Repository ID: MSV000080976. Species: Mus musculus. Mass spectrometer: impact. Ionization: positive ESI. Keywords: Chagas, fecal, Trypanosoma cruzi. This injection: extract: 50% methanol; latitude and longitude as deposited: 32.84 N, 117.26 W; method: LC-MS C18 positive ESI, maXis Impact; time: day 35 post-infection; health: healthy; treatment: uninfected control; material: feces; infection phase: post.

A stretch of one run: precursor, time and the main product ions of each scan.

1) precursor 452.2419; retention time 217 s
mz 86.103 intens 9
mz 100.081 intens 32
mz 120.086 intens 6
mz 126.097 intens 5
mz 146.086 intens 100
mz 147.089 intens 7
mz 156.071 intens 13
mz 213.163 intens 7
mz 239.179 intens 12
mz 241.159 intens 6
mz 259.170 intens 18
mz 279.176 intens 4
mz 287.166 intens 3
mz 299.187 intens 4

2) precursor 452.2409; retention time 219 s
mz 86.102 intens 13
mz 100.081 intens 39
mz 120.086 intens 9
mz 146.086 intens 100
mz 147.089 intens 9
mz 156.071 intens 8
mz 213.165 intens 7
mz 239.178 intens 6
mz 241.159 intens 7
mz 259.169 intens 23
mz 279.174 intens 4
mz 347.132 intens 10
mz 365.142 intens 7
mz 449.204 intens 4

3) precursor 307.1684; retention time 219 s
mz 122.066 intens 4
mz 123.072 intens 3
mz 124.081 intens 8
mz 126.097 intens 4
mz 136.081 intens 68
mz 137.083 intens 4
mz 138.096 intens 59
mz 139.100 intens 5
mz 152.076 intens 11
mz 164.075 intens 100
mz 165.079 intens 11
mz 182.086 intens 4

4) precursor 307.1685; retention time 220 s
mz 122.066 intens 3
mz 123.072 intens 3
mz 124.081 intens 7
mz 126.094 intens 3
mz 136.081 intens 65
mz 137.083 intens 7
mz 138.096 intens 47
mz 139.099 intens 5
mz 152.076 intens 12
mz 153.080 intens 3
mz 164.075 intens 100
mz 165.079 intens 7
mz 180.109 intens 10
mz 182.087 intens 3

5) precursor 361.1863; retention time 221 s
mz 86.103 intens 3
mz 120.086 intens 5
mz 136.082 intens 2
mz 137.065 intens 5
mz 147.118 intens 2
mz 289.166 intens 100
mz 290.169 intens 13
mz 303.183 intens 2
mz 361.187 intens 70

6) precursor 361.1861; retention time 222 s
mz 79.062 intens 3
mz 84.088 intens 3
mz 86.104 intens 4
mz 107.054 intens 3
mz 110.077 intens 5
mz 120.087 intens 8
mz 136.082 intens 3
mz 137.065 intens 5
mz 171.122 intens 3
mz 223.154 intens 3
mz 289.166 intens 100
mz 290.170 intens 14
mz 303.183 intens 3
mz 361.187 intens 79

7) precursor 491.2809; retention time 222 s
mz 86.103 intens 15
mz 110.077 intens 7
mz 116.076 intens 16
mz 120.086 intens 31
mz 145.066 intens 100
mz 146.069 intens 10
mz 147.119 intens 7
mz 171.154 intens 13
mz 180.107 intens 10
mz 199.148 intens 46
mz 227.143 intens 17
mz 233.169 intens 12
mz 263.142 intens 12
mz 491.280 intens 8

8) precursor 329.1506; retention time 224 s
mz 107.091 intens 7
mz 120.086 intens 7
mz 132.047 intens 9
mz 133.105 intens 7
mz 136.082 intens 11
mz 136.117 intens 11
mz 148.118 intens 15
mz 191.060 intens 24
mz 192.180 intens 20
mz 204.068 intens 11
mz 210.141 intens 9
mz 228.051 intens 12
mz 266.204 intens 10
mz 329.150 intens 100

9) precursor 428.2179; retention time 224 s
mz 86.103 intens 8
mz 110.077 intens 16
mz 120.087 intens 11
mz 124.082 intens 7
mz 138.096 intens 7
mz 159.069 intens 6
mz 182.086 intens 5
mz 216.128 intens 25
mz 217.136 intens 10
mz 245.132 intens 7
mz 255.117 intens 20
mz 273.127 intens 100
mz 274.132 intens 16
mz 291.138 intens 8

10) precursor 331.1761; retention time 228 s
mz 243.093 intens 3
mz 259.155 intens 100
mz 260.159 intens 10
mz 288.090 intens 3
mz 289.102 intens 2
mz 331.176 intens 90

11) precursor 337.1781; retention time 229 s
mz 96.087 intens 3
mz 107.057 intens 4
mz 107.091 intens 3
mz 120.086 intens 3
mz 124.081 intens 11
mz 126.097 intens 4
mz 136.081 intens 32
mz 137.082 intens 4
mz 138.094 intens 2
mz 148.081 intens 2
mz 164.075 intens 100
mz 165.080 intens 8
mz 182.085 intens 20
mz 243.093 intens 3

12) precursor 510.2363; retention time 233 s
mz 110.077 intens 7
mz 120.086 intens 11
mz 157.994 intens 14
mz 188.040 intens 13
mz 215.131 intens 20
mz 260.060 intens 21
mz 273.172 intens 21
mz 318.103 intens 8
mz 331.212 intens 19
mz 357.228 intens 53
mz 358.231 intens 14
mz 376.143 intens 13
mz 434.182 intens 10
mz 510.236 intens 100

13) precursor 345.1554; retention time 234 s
mz 86.102 intens 3
mz 105.077 intens 3
mz 107.092 intens 4
mz 145.108 intens 5
mz 146.119 intens 4
mz 147.124 intens 4
mz 157.107 intens 4
mz 215.127 intens 6
mz 255.127 intens 3
mz 273.135 intens 100
mz 274.139 intens 9
mz 281.094 intens 3
mz 287.151 intens 11
mz 345.156 intens 83

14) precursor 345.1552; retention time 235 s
mz 84.087 intens 7
mz 105.076 intens 8
mz 107.090 intens 9
mz 121.105 intens 7
mz 133.107 intens 8
mz 147.121 intens 7
mz 175.114 intens 7
mz 227.085 intens 8
mz 273.135 intens 91
mz 274.135 intens 10
mz 281.096 intens 7
mz 287.152 intens 18
mz 327.103 intens 11
mz 345.155 intens 100

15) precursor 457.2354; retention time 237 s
mz 86.103 intens 11
mz 107.056 intens 19
mz 126.096 intens 32
mz 143.123 intens 11
mz 144.107 intens 22
mz 199.186 intens 10
mz 206.122 intens 100
mz 207.125 intens 15
mz 229.159 intens 46
mz 230.162 intens 8
mz 291.175 intens 17
mz 292.159 intens 18
mz 309.185 intens 47
mz 310.188 intens 12

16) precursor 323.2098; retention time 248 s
mz 73.035 intens 8
mz 85.071 intens 8
mz 95.056 intens 4
mz 103.081 intens 21
mz 120.087 intens 4
mz 131.075 intens 100
mz 132.080 intens 5
mz 133.106 intens 8
mz 136.080 intens 5
mz 138.097 intens 5
mz 145.105 intens 5
mz 147.120 intens 6
mz 149.103 intens 5
mz 164.076 intens 12

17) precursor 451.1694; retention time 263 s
mz 110.077 intens 36
mz 156.082 intens 33
mz 271.206 intens 12
mz 288.201 intens 12
mz 369.068 intens 100
mz 370.066 intens 19
mz 371.273 intens 12
mz 376.207 intens 25
mz 387.078 intens 83
mz 388.083 intens 22
mz 389.284 intens 15
mz 435.288 intens 23
mz 437.302 intens 15
mz 448.223 intens 26

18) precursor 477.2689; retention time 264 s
mz 125.089 intens 2
mz 162.118 intens 3
mz 180.107 intens 2
mz 343.168 intens 2
mz 347.208 intens 2
mz 351.186 intens 4
mz 369.197 intens 3
mz 399.128 intens 3
mz 405.168 intens 2
mz 405.249 intens 76
mz 406.251 intens 17
mz 407.255 intens 3
mz 433.159 intens 2
mz 477.269 intens 100

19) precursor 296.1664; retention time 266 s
mz 96.087 intens 16
mz 110.066 intens 66
mz 124.081 intens 100
mz 125.088 intens 31
mz 136.083 intens 38
mz 164.076 intens 57
mz 211.129 intens 56
mz 212.132 intens 16
mz 225.143 intens 28
mz 270.140 intens 21
mz 271.144 intens 26
mz 283.149 intens 26
mz 285.164 intens 70
mz 286.163 intens 14

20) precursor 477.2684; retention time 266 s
mz 126.028 intens 4
mz 145.107 intens 4
mz 199.152 intens 3
mz 301.158 intens 3
mz 329.151 intens 4
mz 337.254 intens 3
mz 351.187 intens 8
mz 352.191 intens 4
mz 369.199 intens 6
mz 370.199 intens 4
mz 405.248 intens 76
mz 406.251 intens 15
mz 451.166 intens 4
mz 477.269 intens 100

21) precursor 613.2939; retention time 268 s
mz 148.010 intens 23
mz 337.254 intens 17
mz 343.169 intens 54
mz 344.172 intens 19
mz 365.149 intens 100
mz 366.155 intens 46
mz 462.269 intens 60
mz 484.250 intens 20
mz 490.233 intens 32
mz 502.262 intens 20
mz 520.271 intens 23
mz 536.237 intens 64
mz 537.242 intens 20
mz 591.319 intens 33

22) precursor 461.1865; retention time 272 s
mz 137.064 intens 15
mz 228.051 intens 12
mz 304.193 intens 15
mz 323.100 intens 9
mz 336.116 intens 8
mz 350.135 intens 11
mz 364.145 intens 14
mz 372.156 intens 9
mz 373.148 intens 16
mz 384.160 intens 11
mz 393.158 intens 11
mz 459.237 intens 11
mz 459.283 intens 15
mz 461.187 intens 100

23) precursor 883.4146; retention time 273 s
mz 250.148 intens 8
mz 315.137 intens 13
mz 323.095 intens 70
mz 324.098 intens 13
mz 422.164 intens 14
mz 439.189 intens 49
mz 440.193 intens 14
mz 493.198 intens 9
mz 589.257 intens 20
mz 615.237 intens 10
mz 617.251 intens 100
mz 618.255 intens 40
mz 619.258 intens 9
mz 883.414 intens 10

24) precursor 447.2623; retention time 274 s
mz 110.077 intens 6
mz 124.081 intens 7
mz 137.066 intens 3
mz 140.113 intens 5
mz 145.107 intens 4
mz 156.081 intens 4
mz 159.122 intens 6
mz 223.138 intens 4
mz 253.197 intens 5
mz 351.189 intens 6
mz 375.238 intens 94
mz 376.243 intens 21
mz 445.261 intens 6
mz 447.259 intens 100

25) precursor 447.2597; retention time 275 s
mz 95.091 intens 3
mz 110.077 intens 3
mz 124.081 intens 7
mz 140.111 intens 4
mz 156.082 intens 4
mz 159.123 intens 2
mz 253.195 intens 4
mz 271.212 intens 2
mz 293.217 intens 2
mz 351.190 intens 3
mz 375.239 intens 100
mz 376.243 intens 19
mz 445.263 intens 4
mz 447.259 intens 86

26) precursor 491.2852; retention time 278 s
mz 120.086 intens 2
mz 126.028 intens 3
mz 149.101 intens 3
mz 209.137 intens 3
mz 233.169 intens 2
mz 333.223 intens 2
mz 351.187 intens 7
mz 369.198 intens 7
mz 419.264 intens 81
mz 420.266 intens 18
mz 421.270 intens 4
mz 489.251 intens 2
mz 489.318 intens 6
mz 491.284 intens 100

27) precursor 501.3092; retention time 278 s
mz 98.102 intens 26
mz 116.076 intens 19
mz 126.028 intens 13
mz 132.086 intens 15
mz 134.102 intens 16
mz 217.175 intens 56
mz 245.169 intens 100
mz 246.171 intens 20
mz 273.164 intens 53
mz 337.256 intens 12
mz 462.269 intens 13
mz 463.264 intens 13
mz 464.286 intens 15
mz 499.313 intens 12

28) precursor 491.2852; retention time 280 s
mz 121.108 intens 2
mz 180.107 intens 2
mz 233.168 intens 2
mz 349.173 intens 2
mz 351.184 intens 5
mz 367.132 intens 4
mz 368.136 intens 2
mz 369.199 intens 5
mz 370.198 intens 2
mz 419.263 intens 69
mz 420.268 intens 17
mz 421.272 intens 3
mz 489.319 intens 4
mz 491.285 intens 100

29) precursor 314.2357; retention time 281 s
mz 85.035 intens 14
mz 105.078 intens 7
mz 119.092 intens 8
mz 153.134 intens 7
mz 159.032 intens 11
mz 170.062 intens 6
mz 186.037 intens 14
mz 214.037 intens 19
mz 228.053 intens 16
mz 242.030 intens 24
mz 256.084 intens 100
mz 257.133 intens 10
mz 260.042 intens 42
mz 297.111 intens 9

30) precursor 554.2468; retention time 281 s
mz 137.065 intens 4
mz 148.009 intens 23
mz 288.200 intens 5
mz 373.202 intens 4
mz 396.183 intens 3
mz 453.299 intens 8
mz 454.299 intens 5
mz 455.316 intens 7
mz 498.215 intens 6
mz 536.238 intens 10
mz 537.240 intens 5
mz 551.353 intens 7
mz 552.361 intens 4
mz 554.247 intens 100

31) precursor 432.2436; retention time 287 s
mz 107.091 intens 19
mz 109.107 intens 16
mz 139.116 intens 23
mz 159.122 intens 37
mz 170.106 intens 27
mz 216.110 intens 81
mz 242.124 intens 20
mz 300.130 intens 22
mz 385.192 intens 34
mz 403.205 intens 31
mz 414.235 intens 18
mz 429.264 intens 100
mz 430.274 intens 36
mz 432.245 intens 22

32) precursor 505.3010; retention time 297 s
mz 107.091 intens 2
mz 135.122 intens 1
mz 149.101 intens 2
mz 159.123 intens 2
mz 173.135 intens 1
mz 355.267 intens 5
mz 433.281 intens 60
mz 434.285 intens 15
mz 435.281 intens 2
mz 447.295 intens 2
mz 502.301 intens 2
mz 503.302 intens 5
mz 503.330 intens 4
mz 505.300 intens 100

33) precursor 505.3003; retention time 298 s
mz 159.124 intens 2
mz 180.105 intens 2
mz 355.265 intens 6
mz 373.271 intens 2
mz 433.280 intens 33
mz 434.285 intens 11
mz 435.287 intens 2
mz 447.297 intens 9
mz 448.305 intens 3
mz 502.321 intens 2
mz 503.230 intens 2
mz 503.301 intens 5
mz 503.333 intens 6
mz 505.300 intens 100

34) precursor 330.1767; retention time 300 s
mz 81.076 intens 7
mz 139.027 intens 13
mz 141.133 intens 13
mz 157.108 intens 6
mz 161.136 intens 7
mz 208.173 intens 33
mz 209.162 intens 7
mz 225.135 intens 100
mz 226.136 intens 11
mz 226.183 intens 12
mz 227.132 intens 7
mz 242.030 intens 8
mz 266.164 intens 6
mz 330.180 intens 6

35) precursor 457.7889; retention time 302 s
mz 131.076 intens 7
mz 145.107 intens 7
mz 149.101 intens 20
mz 149.137 intens 8
mz 159.122 intens 8
mz 161.136 intens 7
mz 355.267 intens 18
mz 387.238 intens 8
mz 389.253 intens 100
mz 390.259 intens 10
mz 429.228 intens 8
mz 431.262 intens 10
mz 445.204 intens 6
mz 447.242 intens 7

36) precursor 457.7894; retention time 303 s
mz 95.093 intens 9
mz 133.106 intens 8
mz 135.121 intens 8
mz 149.100 intens 32
mz 159.123 intens 13
mz 355.266 intens 25
mz 387.236 intens 8
mz 389.252 intens 100
mz 390.258 intens 11
mz 409.185 intens 8
mz 429.234 intens 8
mz 431.268 intens 10
mz 447.244 intens 16
mz 455.230 intens 11

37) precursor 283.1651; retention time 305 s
mz 105.076 intens 20
mz 133.107 intens 14
mz 145.105 intens 14
mz 159.123 intens 21
mz 161.137 intens 14
mz 187.110 intens 18
mz 196.114 intens 16
mz 197.113 intens 18
mz 200.119 intens 19
mz 206.119 intens 48
mz 215.124 intens 86
mz 224.129 intens 100
mz 233.134 intens 26
mz 271.123 intens 14

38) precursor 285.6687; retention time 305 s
mz 105.075 intens 13
mz 133.106 intens 10
mz 145.106 intens 11
mz 159.122 intens 18
mz 161.137 intens 10
mz 178.105 intens 10
mz 187.110 intens 10
mz 196.114 intens 12
mz 197.113 intens 12
mz 200.119 intens 17
mz 206.119 intens 51
mz 215.124 intens 72
mz 224.129 intens 100
mz 233.134 intens 28

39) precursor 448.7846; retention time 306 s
mz 147.121 intens 21
mz 159.121 intens 29
mz 161.138 intens 23
mz 173.138 intens 15
mz 255.213 intens 18
mz 355.269 intens 50
mz 356.271 intens 21
mz 411.224 intens 19
mz 429.231 intens 43
mz 430.236 intens 17
mz 445.227 intens 24
mz 446.235 intens 36
mz 446.401 intens 18
mz 447.245 intens 100

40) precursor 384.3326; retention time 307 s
mz 72.088 intens 16
mz 81.076 intens 6
mz 93.076 intens 5
mz 95.091 intens 6
mz 109.108 intens 5
mz 133.106 intens 5
mz 135.122 intens 5
mz 147.122 intens 5
mz 330.284 intens 7
mz 348.293 intens 100
mz 349.296 intens 30
mz 350.299 intens 5
mz 365.319 intens 44
mz 366.322 intens 16

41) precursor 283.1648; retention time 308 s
mz 105.076 intens 21
mz 107.091 intens 22
mz 159.123 intens 24
mz 161.138 intens 16
mz 187.110 intens 22
mz 196.097 intens 19
mz 196.113 intens 16
mz 197.113 intens 18
mz 200.117 intens 18
mz 206.118 intens 59
mz 215.123 intens 91
mz 224.130 intens 100
mz 233.134 intens 32
mz 271.125 intens 17

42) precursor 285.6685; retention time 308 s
mz 95.092 intens 13
mz 105.076 intens 14
mz 133.107 intens 12
mz 145.105 intens 14
mz 159.122 intens 19
mz 187.111 intens 13
mz 196.115 intens 13
mz 197.112 intens 18
mz 200.118 intens 17
mz 206.118 intens 47
mz 215.124 intens 83
mz 224.129 intens 100
mz 233.133 intens 23
mz 271.126 intens 12

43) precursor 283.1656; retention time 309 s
mz 105.076 intens 22
mz 107.091 intens 18
mz 119.091 intens 19
mz 145.107 intens 18
mz 159.121 intens 23
mz 161.138 intens 20
mz 200.119 intens 25
mz 206.119 intens 48
mz 215.123 intens 52
mz 223.122 intens 32
mz 224.130 intens 100
mz 232.125 intens 20
mz 233.135 intens 22
mz 271.124 intens 16

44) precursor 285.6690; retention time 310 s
mz 95.091 intens 12
mz 105.076 intens 13
mz 131.091 intens 10
mz 133.107 intens 10
mz 159.122 intens 20
mz 197.112 intens 17
mz 200.120 intens 16
mz 203.064 intens 9
mz 206.119 intens 41
mz 215.124 intens 66
mz 223.121 intens 13
mz 224.129 intens 100
mz 233.134 intens 24
mz 269.112 intens 10

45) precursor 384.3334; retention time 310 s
mz 72.088 intens 22
mz 81.078 intens 6
mz 107.093 intens 8
mz 121.106 intens 8
mz 131.092 intens 6
mz 133.107 intens 10
mz 135.123 intens 8
mz 161.138 intens 11
mz 330.283 intens 8
mz 348.295 intens 100
mz 349.296 intens 44
mz 365.320 intens 42
mz 366.324 intens 11
mz 382.270 intens 6

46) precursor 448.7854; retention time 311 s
mz 133.106 intens 7
mz 145.106 intens 6
mz 159.123 intens 16
mz 161.136 intens 7
mz 355.266 intens 26
mz 356.270 intens 7
mz 373.277 intens 8
mz 411.225 intens 10
mz 429.234 intens 35
mz 430.238 intens 9
mz 437.279 intens 6
mz 445.231 intens 9
mz 446.282 intens 9
mz 447.244 intens 100

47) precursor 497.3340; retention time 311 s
mz 103.082 intens 23
mz 126.028 intens 11
mz 131.076 intens 100
mz 132.080 intens 11
mz 149.100 intens 80
mz 159.121 intens 10
mz 189.131 intens 37
mz 203.149 intens 11
mz 355.267 intens 13
mz 447.245 intens 27
mz 465.252 intens 17
mz 466.258 intens 13
mz 466.319 intens 11
mz 495.283 intens 12

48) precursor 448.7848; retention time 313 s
mz 105.076 intens 7
mz 124.080 intens 17
mz 135.121 intens 8
mz 140.111 intens 13
mz 147.122 intens 10
mz 159.121 intens 12
mz 253.196 intens 9
mz 355.265 intens 29
mz 356.269 intens 9
mz 411.223 intens 14
mz 429.233 intens 35
mz 430.235 intens 13
mz 446.272 intens 13
mz 447.244 intens 100

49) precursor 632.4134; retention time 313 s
mz 159.122 intens 9
mz 337.257 intens 11
mz 355.266 intens 85
mz 356.271 intens 23
mz 373.276 intens 19
mz 410.261 intens 11
mz 429.233 intens 17
mz 447.245 intens 48
mz 448.247 intens 12
mz 465.253 intens 37
mz 483.263 intens 13
mz 536.239 intens 16
mz 537.240 intens 7
mz 632.413 intens 100

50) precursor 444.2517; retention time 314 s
mz 122.065 intens 18
mz 124.081 intens 11
mz 138.096 intens 100
mz 139.099 intens 11
mz 140.112 intens 17
mz 207.153 intens 17
mz 235.149 intens 5
mz 251.179 intens 43
mz 252.182 intens 9
mz 253.195 intens 4
mz 279.174 intens 6
mz 355.264 intens 7
mz 429.233 intens 4
mz 444.253 intens 17

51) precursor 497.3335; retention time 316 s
mz 103.081 intens 9
mz 126.027 intens 8
mz 131.076 intens 33
mz 149.101 intens 100
mz 150.105 intens 10
mz 189.131 intens 35
mz 190.135 intens 9
mz 203.147 intens 12
mz 337.255 intens 8
mz 351.165 intens 11
mz 383.299 intens 10
mz 462.271 intens 9
mz 495.276 intens 9
mz 495.308 intens 10

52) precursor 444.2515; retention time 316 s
mz 122.066 intens 19
mz 124.081 intens 14
mz 138.097 intens 100
mz 139.100 intens 12
mz 140.113 intens 17
mz 147.121 intens 11
mz 149.102 intens 16
mz 159.121 intens 15
mz 251.179 intens 35
mz 335.192 intens 18
mz 336.198 intens 14
mz 354.208 intens 11
mz 429.235 intens 11
mz 444.247 intens 19

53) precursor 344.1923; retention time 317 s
mz 88.046 intens 4
mz 93.076 intens 5
mz 95.092 intens 9
mz 135.124 intens 4
mz 139.026 intens 13
mz 155.147 intens 13
mz 222.189 intens 38
mz 223.173 intens 8
mz 239.150 intens 100
mz 240.156 intens 11
mz 240.197 intens 10
mz 241.152 intens 9
mz 280.180 intens 5
mz 344.193 intens 6

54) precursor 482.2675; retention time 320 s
mz 86.103 intens 9
mz 158.102 intens 17
mz 160.082 intens 7
mz 169.138 intens 10
mz 176.111 intens 48
mz 188.148 intens 19
mz 245.170 intens 12
mz 289.195 intens 46
mz 290.197 intens 10
mz 317.182 intens 32
mz 335.193 intens 100
mz 336.196 intens 18
mz 353.202 intens 74
mz 354.207 intens 10

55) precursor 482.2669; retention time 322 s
mz 86.103 intens 5
mz 107.091 intens 4
mz 147.121 intens 4
mz 162.116 intens 4
mz 176.112 intens 18
mz 188.147 intens 6
mz 241.160 intens 13
mz 245.171 intens 5
mz 289.194 intens 14
mz 317.183 intens 31
mz 335.193 intens 100
mz 336.197 intens 18
mz 353.203 intens 73
mz 354.206 intens 9

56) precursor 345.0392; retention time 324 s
mz 93.077 intens 11
mz 121.106 intens 20
mz 131.091 intens 8
mz 145.108 intens 9
mz 239.150 intens 9
mz 240.237 intens 46
mz 241.048 intens 69
mz 241.242 intens 14
mz 242.050 intens 13
mz 258.008 intens 37
mz 259.012 intens 9
mz 299.035 intens 100
mz 300.037 intens 14
mz 345.035 intens 38

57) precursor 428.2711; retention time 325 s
mz 145.106 intens 9
mz 147.122 intens 9
mz 159.122 intens 10
mz 161.137 intens 9
mz 213.168 intens 9
mz 245.157 intens 8
mz 247.173 intens 8
mz 261.188 intens 7
mz 337.257 intens 6
mz 355.266 intens 100
mz 356.270 intens 27
mz 373.278 intens 23
mz 374.280 intens 7
mz 411.225 intens 9

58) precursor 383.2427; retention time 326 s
mz 72.088 intens 9
mz 135.086 intens 6
mz 151.080 intens 15
mz 163.080 intens 14
mz 175.116 intens 6
mz 257.192 intens 5
mz 275.202 intens 13
mz 292.232 intens 11
mz 346.278 intens 25
mz 347.279 intens 5
mz 350.308 intens 29
mz 363.304 intens 23
mz 367.335 intens 20
mz 383.243 intens 100

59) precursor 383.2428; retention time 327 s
mz 72.088 intens 10
mz 121.107 intens 10
mz 135.085 intens 9
mz 151.081 intens 19
mz 163.080 intens 17
mz 275.204 intens 19
mz 292.230 intens 16
mz 346.279 intens 37
mz 347.279 intens 14
mz 350.307 intens 49
mz 363.303 intens 35
mz 364.310 intens 11
mz 367.332 intens 21
mz 383.243 intens 100

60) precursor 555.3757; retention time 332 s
mz 103.081 intens 18
mz 130.090 intens 7
mz 131.075 intens 100
mz 132.080 intens 7
mz 144.107 intens 7
mz 180.107 intens 9
mz 277.092 intens 21
mz 335.226 intens 10
mz 449.262 intens 8
mz 454.302 intens 9
mz 455.315 intens 82
mz 456.317 intens 19
mz 553.252 intens 10
mz 553.341 intens 10

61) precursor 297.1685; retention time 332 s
mz 95.091 intens 10
mz 107.092 intens 11
mz 109.107 intens 11
mz 119.092 intens 10
mz 123.049 intens 100
mz 131.078 intens 12
mz 154.081 intens 38
mz 159.120 intens 14
mz 163.084 intens 11
mz 166.091 intens 10
mz 174.096 intens 71
mz 203.117 intens 72
mz 209.077 intens 10
mz 232.138 intens 20

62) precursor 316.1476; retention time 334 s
mz 105.074 intens 5
mz 120.087 intens 7
mz 121.095 intens 6
mz 124.081 intens 12
mz 180.107 intens 100
mz 181.110 intens 9
mz 196.067 intens 9
mz 204.037 intens 19
mz 222.048 intens 26
mz 224.064 intens 6
mz 240.059 intens 44
mz 241.062 intens 6
mz 242.072 intens 6
mz 258.068 intens 19

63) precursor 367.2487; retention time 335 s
mz 95.091 intens 5
mz 121.106 intens 4
mz 133.105 intens 5
mz 145.109 intens 4
mz 147.127 intens 3
mz 157.104 intens 3
mz 161.134 intens 4
mz 173.138 intens 6
mz 177.095 intens 3
mz 330.287 intens 5
mz 334.312 intens 6
mz 365.201 intens 4
mz 365.253 intens 9
mz 367.249 intens 100

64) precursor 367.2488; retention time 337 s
mz 105.075 intens 4
mz 119.089 intens 5
mz 121.105 intens 3
mz 133.105 intens 6
mz 135.125 intens 3
mz 167.076 intens 3
mz 197.139 intens 3
mz 330.282 intens 7
mz 348.292 intens 9
mz 365.230 intens 8
mz 365.267 intens 12
mz 367.249 intens 100

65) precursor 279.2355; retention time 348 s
mz 81.076 intens 34
mz 91.060 intens 26
mz 93.076 intens 28
mz 95.092 intens 32
mz 105.076 intens 30
mz 107.092 intens 38
mz 109.106 intens 35
mz 119.092 intens 31
mz 121.106 intens 28
mz 147.121 intens 42
mz 177.091 intens 38
mz 197.108 intens 28
mz 217.079 intens 24
mz 225.136 intens 100

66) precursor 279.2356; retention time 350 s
mz 93.076 intens 32
mz 95.092 intens 39
mz 105.075 intens 38
mz 107.092 intens 44
mz 135.122 intens 36
mz 147.122 intens 49
mz 170.083 intens 39
mz 177.091 intens 32
mz 197.107 intens 35
mz 215.125 intens 57
mz 224.129 intens 100
mz 225.137 intens 88
mz 233.134 intens 43
mz 271.125 intens 38

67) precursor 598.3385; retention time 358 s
mz 146.065 intens 100
mz 147.068 intens 10
mz 147.121 intens 4
mz 162.060 intens 48
mz 163.063 intens 6
mz 190.055 intens 58
mz 191.057 intens 9
mz 208.064 intens 56
mz 209.068 intens 7
mz 245.157 intens 6
mz 337.254 intens 7
mz 355.266 intens 75
mz 356.270 intens 24
mz 462.271 intens 6

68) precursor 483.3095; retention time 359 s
mz 149.101 intens 13
mz 159.121 intens 3
mz 161.136 intens 2
mz 189.132 intens 5
mz 209.118 intens 5
mz 333.243 intens 7
mz 409.347 intens 5
mz 442.193 intens 2
mz 460.209 intens 7
mz 461.206 intens 2
mz 465.299 intens 5
mz 478.216 intens 7
mz 481.298 intens 5
mz 483.310 intens 100

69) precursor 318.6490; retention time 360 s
mz 107.091 intens 12
mz 119.091 intens 17
mz 146.063 intens 14
mz 147.122 intens 17
mz 159.121 intens 12
mz 199.153 intens 15
mz 204.002 intens 58
mz 220.033 intens 13
mz 222.013 intens 100
mz 223.016 intens 12
mz 240.021 intens 22
mz 246.011 intens 14
mz 264.020 intens 27
mz 282.031 intens 54

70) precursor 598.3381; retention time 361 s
mz 146.065 intens 100
mz 147.068 intens 12
mz 162.059 intens 75
mz 163.063 intens 8
mz 190.054 intens 78
mz 191.057 intens 6
mz 208.065 intens 71
mz 209.069 intens 9
mz 245.159 intens 6
mz 311.143 intens 7
mz 337.255 intens 7
mz 355.266 intens 91
mz 356.270 intens 27
mz 462.267 intens 6

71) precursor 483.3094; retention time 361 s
mz 95.092 intens 4
mz 109.107 intens 3
mz 149.101 intens 21
mz 189.130 intens 7
mz 333.243 intens 8
mz 409.344 intens 4
mz 442.196 intens 3
mz 460.208 intens 9
mz 461.206 intens 4
mz 465.300 intens 4
mz 478.217 intens 7
mz 479.220 intens 3
mz 481.295 intens 7
mz 483.309 intens 100

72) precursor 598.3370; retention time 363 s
mz 146.065 intens 100
mz 147.068 intens 13
mz 162.059 intens 89
mz 163.063 intens 6
mz 190.054 intens 64
mz 191.058 intens 9
mz 199.153 intens 7
mz 208.064 intens 75
mz 245.162 intens 6
mz 319.245 intens 6
mz 337.252 intens 13
mz 355.264 intens 93
mz 356.270 intens 25
mz 462.269 intens 13

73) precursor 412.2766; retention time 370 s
mz 107.091 intens 9
mz 135.122 intens 13
mz 147.122 intens 14
mz 149.139 intens 12
mz 161.138 intens 12
mz 163.153 intens 9
mz 175.153 intens 10
mz 215.183 intens 16
mz 221.158 intens 11
mz 247.173 intens 12
mz 275.205 intens 8
mz 357.282 intens 100
mz 358.285 intens 23
mz 395.228 intens 10

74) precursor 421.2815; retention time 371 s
mz 95.091 intens 15
mz 119.091 intens 11
mz 121.106 intens 12
mz 123.122 intens 10
mz 133.106 intens 13
mz 147.121 intens 12
mz 149.101 intens 100
mz 149.135 intens 9
mz 171.121 intens 9
mz 189.133 intens 24
mz 201.167 intens 10
mz 215.183 intens 10
mz 357.285 intens 30
mz 411.203 intens 13

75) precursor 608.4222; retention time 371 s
mz 215.184 intens 4
mz 247.174 intens 4
mz 357.282 intens 100
mz 358.285 intens 27
mz 429.233 intens 6
mz 431.249 intens 16
mz 432.252 intens 5
mz 447.243 intens 17
mz 448.248 intens 4
mz 449.259 intens 39
mz 450.264 intens 10
mz 465.254 intens 4
mz 467.270 intens 18
mz 468.273 intens 4

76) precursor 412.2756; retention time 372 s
mz 95.090 intens 11
mz 109.106 intens 11
mz 121.107 intens 11
mz 133.107 intens 13
mz 135.121 intens 13
mz 147.122 intens 18
mz 149.137 intens 12
mz 161.137 intens 20
mz 175.153 intens 10
mz 215.183 intens 18
mz 221.158 intens 13
mz 247.172 intens 13
mz 357.282 intens 100
mz 358.285 intens 25

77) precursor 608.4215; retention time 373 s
mz 195.143 intens 4
mz 221.157 intens 4
mz 247.174 intens 4
mz 339.271 intens 4
mz 357.282 intens 100
mz 358.285 intens 25
mz 413.240 intens 4
mz 429.232 intens 7
mz 431.250 intens 14
mz 447.244 intens 20
mz 449.259 intens 40
mz 450.263 intens 9
mz 465.252 intens 4
mz 467.270 intens 15

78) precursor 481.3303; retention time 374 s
mz 149.101 intens 5
mz 189.134 intens 2
mz 191.109 intens 2
mz 306.282 intens 18
mz 307.284 intens 6
mz 313.219 intens 3
mz 341.208 intens 2
mz 397.274 intens 6
mz 398.275 intens 3
mz 432.251 intens 2
mz 437.267 intens 5
mz 438.269 intens 2
mz 450.264 intens 5
mz 481.331 intens 100

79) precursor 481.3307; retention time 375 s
mz 81.076 intens 1
mz 149.101 intens 4
mz 184.078 intens 4
mz 189.133 intens 2
mz 191.109 intens 2
mz 306.282 intens 13
mz 307.286 intens 4
mz 313.215 intens 3
mz 341.216 intens 2
mz 397.273 intens 8
mz 398.274 intens 3
mz 437.265 intens 4
mz 450.264 intens 3
mz 481.331 intens 100

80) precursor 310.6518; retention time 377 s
mz 123.049 intens 33
mz 186.026 intens 16
mz 202.023 intens 20
mz 204.038 intens 22
mz 220.032 intens 36
mz 222.048 intens 15
mz 230.017 intens 27
mz 238.043 intens 34
mz 240.058 intens 25
mz 248.026 intens 58
mz 266.036 intens 100
mz 267.040 intens 12
mz 284.049 intens 18
mz 293.215 intens 15

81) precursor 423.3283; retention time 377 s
mz 93.076 intens 4
mz 95.092 intens 5
mz 107.092 intens 4
mz 121.106 intens 7
mz 137.063 intens 5
mz 145.106 intens 4
mz 147.123 intens 4
mz 149.101 intens 100
mz 149.140 intens 8
mz 150.105 intens 13
mz 159.121 intens 5
mz 175.118 intens 4
mz 189.132 intens 14
mz 203.146 intens 7

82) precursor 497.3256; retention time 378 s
mz 104.112 intens 7
mz 121.107 intens 2
mz 125.004 intens 2
mz 149.100 intens 5
mz 184.078 intens 34
mz 185.080 intens 4
mz 333.244 intens 4
mz 355.231 intens 5
mz 367.217 intens 4
mz 449.259 intens 2
mz 479.318 intens 7
mz 494.334 intens 4
mz 495.304 intens 9
mz 497.326 intens 100

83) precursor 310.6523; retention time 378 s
mz 105.075 intens 13
mz 119.091 intens 14
mz 123.049 intens 33
mz 147.122 intens 14
mz 186.028 intens 21
mz 202.022 intens 22
mz 204.037 intens 12
mz 220.032 intens 32
mz 222.050 intens 21
mz 230.016 intens 27
mz 238.043 intens 47
mz 240.058 intens 22
mz 248.026 intens 63
mz 266.038 intens 100

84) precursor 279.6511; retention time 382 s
mz 86.103 intens 27
mz 95.091 intens 17
mz 104.113 intens 31
mz 125.006 intens 85
mz 131.006 intens 16
mz 136.937 intens 30
mz 154.949 intens 15
mz 162.951 intens 15
mz 166.067 intens 15
mz 180.962 intens 18
mz 184.078 intens 100
mz 198.971 intens 25
mz 225.135 intens 16
mz 240.105 intens 36

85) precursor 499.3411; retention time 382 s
mz 95.092 intens 2
mz 135.121 intens 2
mz 184.078 intens 2
mz 333.244 intens 7
mz 357.283 intens 2
mz 457.240 intens 2
mz 461.293 intens 9
mz 461.795 intens 4
mz 462.298 intens 2
mz 479.313 intens 3
mz 496.317 intens 3
mz 497.320 intens 67
mz 497.808 intens 19
mz 499.341 intens 100

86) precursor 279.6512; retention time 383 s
mz 86.102 intens 34
mz 93.075 intens 27
mz 112.997 intens 17
mz 125.006 intens 43
mz 136.936 intens 27
mz 154.946 intens 34
mz 162.952 intens 16
mz 172.956 intens 17
mz 180.963 intens 16
mz 181.030 intens 16
mz 184.078 intens 100
mz 198.973 intens 17
mz 216.982 intens 19
mz 240.105 intens 21

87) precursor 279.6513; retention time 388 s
mz 86.102 intens 17
mz 104.113 intens 51
mz 112.996 intens 25
mz 125.005 intens 25
mz 131.007 intens 20
mz 136.936 intens 25
mz 149.017 intens 14
mz 154.947 intens 24
mz 162.952 intens 16
mz 172.956 intens 16
mz 180.962 intens 24
mz 184.078 intens 100
mz 198.972 intens 27
mz 216.983 intens 21

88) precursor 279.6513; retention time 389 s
mz 86.103 intens 15
mz 104.112 intens 57
mz 112.996 intens 24
mz 118.926 intens 12
mz 125.005 intens 29
mz 131.007 intens 15
mz 136.936 intens 26
mz 154.946 intens 20
mz 162.952 intens 14
mz 180.962 intens 28
mz 184.078 intens 100
mz 198.971 intens 20
mz 216.983 intens 20
mz 228.983 intens 13

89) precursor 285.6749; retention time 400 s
mz 104.111 intens 61
mz 112.996 intens 27
mz 131.008 intens 23
mz 131.094 intens 17
mz 136.935 intens 28
mz 139.038 intens 15
mz 154.945 intens 16
mz 162.954 intens 17
mz 163.021 intens 14
mz 172.957 intens 15
mz 184.077 intens 100
mz 198.972 intens 32
mz 210.969 intens 22
mz 228.984 intens 27

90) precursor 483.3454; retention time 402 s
mz 95.091 intens 1
mz 105.076 intens 1
mz 135.122 intens 1
mz 149.101 intens 1
mz 159.119 intens 1
mz 184.077 intens 1
mz 308.297 intens 2
mz 313.275 intens 1
mz 333.242 intens 1
mz 339.213 intens 1
mz 441.340 intens 1
mz 463.281 intens 1
mz 481.330 intens 21
mz 483.345 intens 100

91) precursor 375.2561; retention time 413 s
mz 105.075 intens 5
mz 123.050 intens 7
mz 123.086 intens 6
mz 137.065 intens 5
mz 145.109 intens 5
mz 149.067 intens 6
mz 151.081 intens 100
mz 152.085 intens 15
mz 177.097 intens 7
mz 191.109 intens 15
mz 205.125 intens 6
mz 319.196 intens 5
mz 337.209 intens 15
mz 355.219 intens 13
